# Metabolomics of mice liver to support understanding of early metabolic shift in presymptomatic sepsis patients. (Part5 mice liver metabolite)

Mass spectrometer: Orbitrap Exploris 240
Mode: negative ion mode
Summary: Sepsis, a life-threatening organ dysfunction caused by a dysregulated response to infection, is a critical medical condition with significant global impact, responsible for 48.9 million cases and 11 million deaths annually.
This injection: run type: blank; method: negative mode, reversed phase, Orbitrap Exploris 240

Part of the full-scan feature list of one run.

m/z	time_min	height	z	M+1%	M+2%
325.907	13.77	3.2e4	-	-	-
539.824	13.77	3.1e4	-	-	-
234.932	13.77	3.0e4	-	-	-
591.761	13.77	2.9e4	-	-	-
222.841	13.77	2.9e4	-	-	-
435.865	13.77	2.7e4	-	-	-
280.869	13.77	2.7e4	-	-	-
75.009	13.77	2.7e4	-	-	-
404.954	13.77	2.2e4	-	-	-
244.884	13.78	4.0e4	-	-	-
262.858	13.78	3.9e4	-	-	-
306.908	13.78	3.3e4	-	-	-
290.890	13.78	3.3e4	-	-	-
136.906	13.78	3.2e4	-	-	-
654.721	13.78	2.8e4	-	-	-
337.876	13.78	2.8e4	-	-	-
385.163	13.78	2.7e4	-	-	-
482.811	13.78	2.5e4	-	-	-
191.937	13.78	2.5e4	-	-	-
481.793	13.78	2.2e4	-	-	-
278.890	13.79	4.9e4	-	-	-
355.849	13.79	3.7e4	-	-	-
320.834	13.79	3.2e4	-	-	-
594.837	13.79	3.1e4	-	-	-
669.749	13.79	2.8e4	-	-	-
553.876	13.79	2.8e4	-	-	-
178.904	13.80	3.3e4	-	-	-
117.000	13.80	2.9e4	-	-	-
128.871	13.80	2.8e4	-	-	-
340.203	13.82	4.2e4	-	-	-
518.831	13.82	4.1e4	-	-	-
199.887	13.82	3.4e4	-	-	-
398.887	13.82	3.3e4	-	-	-
333.864	13.82	3.1e4	-	-	-
134.988	13.82	2.7e4	-	-	-
497.813	13.82	2.6e4	-	-	-
619.767	13.83	4.5e4	-	-	-
187.889	13.83	3.5e4	-	-	-
297.925	13.83	3.5e4	-	-	-
250.884	13.83	3.4e4	-	-	-
186.934	13.83	3.4e4	-	-	-
186.853	13.83	2.9e4	-	-	-
493.819	13.83	2.8e4	-	-	-
462.878	13.84	6.3e4	-	-	-
561.865	13.84	4.3e4	-	-	-
141.936	13.84	3.3e4	-	-	-
403.850	13.84	3.1e4	-	-	-
182.902	13.85	3.7e4	-	-	-
778.711	13.85	3.5e4	-	-	-
330.899	13.85	3.2e4	-	-	-
100.953	13.86	2.7e4	-	-	-
218.952	13.87	4.0e4	-	-	-
793.691	13.87	3.8e4	-	-	-
455.786	13.87	3.2e4	-	-	-
130.984	13.87	2.9e4	-	-	-
293.179	13.87	2.3e4	-	-	-
525.772	13.88	3.4e4	-	-	-
230.905	13.88	2.7e4	-	-	-
860.677	13.88	2.5e4	-	-	-
339.807	13.89	4.6e4	-	-	-
327.831	13.89	4.4e4	-	-	-
544.818	13.89	3.1e4	-	-	-
318.798	13.89	3.1e4	-	-	-
256.921	13.89	2.5e4	-	-	-
181.907	13.90	3.6e4	-	-	-
417.848	13.90	3.2e4	-	-	-
464.803	13.90	3.1e4	-	-	-
195.855	13.90	2.6e4	-	-	-
159.887	13.91	3.7e4	-	-	-
208.977	13.91	3.3e4	-	-	-
320.834	13.91	2.8e4	-	-	-
321.872	13.91	2.8e4	-	-	-
488.778	13.92	3.0e4	-	-	-
778.712	13.94	4.0e4	-	-	-
349.903	13.94	4.0e4	-	-	-
278.890	13.94	3.6e4	-	-	-
437.814	13.94	3.5e4	-	-	-
250.884	13.94	3.4e4	-	-	-
306.859	13.94	2.5e4	-	-	-
418.846	13.95	5.1e4	-	-	-
384.874	13.95	4.1e4	-	-	-
199.851	13.95	4.1e4	-	-	-
522.777	13.95	3.9e4	-	-	-
342.825	13.95	3.9e4	-	-	-
367.877	13.95	3.8e4	-	-	-
597.790	13.95	3.8e4	-	-	-
306.924	13.95	3.7e4	-	-	-
669.749	13.95	3.0e4	-	-	-
197.924	13.95	3.0e4	-	-	-
202.929	13.95	2.9e4	-	-	-
102.942	13.95	2.8e4	-	-	-
210.867	13.96	4.8e4	-	-	-
166.994	13.96	3.5e4	-	-	-
261.881	13.96	3.0e4	-	-	-
276.896	13.96	2.9e4	-	-	-
84.991	13.96	2.9e4	-	-	-
260.902	13.96	2.8e4	-	-	-
181.977	13.96	2.3e4	-	-	-
519.778	13.97	4.0e4	-	-	-
224.909	13.97	3.9e4	-	-	-
